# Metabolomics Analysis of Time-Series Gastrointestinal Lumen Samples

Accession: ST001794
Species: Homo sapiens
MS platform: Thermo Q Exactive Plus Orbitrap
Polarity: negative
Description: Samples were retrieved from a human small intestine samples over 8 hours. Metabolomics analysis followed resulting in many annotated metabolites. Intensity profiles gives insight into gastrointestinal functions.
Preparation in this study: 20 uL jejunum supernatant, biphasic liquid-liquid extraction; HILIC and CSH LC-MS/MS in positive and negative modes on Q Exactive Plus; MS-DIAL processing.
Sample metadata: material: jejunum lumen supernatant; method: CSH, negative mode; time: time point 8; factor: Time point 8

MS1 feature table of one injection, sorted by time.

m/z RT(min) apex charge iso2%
116.9269 3.15 1.4e5 - -
427.2324 3.16 5.8e5 1 -
482.3316 3.16 1.5e5 - -
501.3224 3.17 7.4e5 - -
506.3755 3.17 5.4e5 - -
491.3576 3.17 5.0e5 1 -
449.3108 3.17 3.8e5 - -
223.0188 3.17 1.8e5 - -
316.1026 3.17 1.6e5 - -
507.3721 3.17 1.3e5 - -
443.2997 3.18 9.2e5 - -
114.3286 3.18 2.8e5 - -
220.0188 3.18 2.2e5 - -
293.1750 3.18 8.5e5 - -
213.0728 3.19 1.3e6 - -
321.2366 3.20 1.3e6 - -
141.8834 3.20 7.7e5 - -
343.2841 3.20 5.2e5 - -
349.2712 3.21 5.8e5 - -
141.8863 3.21 4.9e5 - -
304.2122 3.22 1.2e6 - -
729.6234 3.22 1.0e6 - -
139.0053 3.22 8.2e5 - -
347.2756 3.22 3.2e5 - -
383.2419 3.22 1.2e6 - -
687.5763 3.22 1.0e6 - -
730.6259 3.22 7.6e5 - -
140.9997 3.23 8.9e5 - -
395.2731 3.24 1.1e6 1 -
331.2661 3.24 9.2e5 1 -
401.2892 3.24 3.7e5 - -
363.2504 3.24 3.1e5 - -
311.1676 3.24 2.6e5 - -
383.3153 3.24 2.3e5 - -
433.2530 3.24 2.2e5 - -
208.9333 3.25 8.8e5 - -
210.9303 3.25 4.1e5 - -
469.2641 3.25 3.8e5 - -
215.0032 3.25 2.8e5 - -
292.8903 3.25 2.7e5 - -
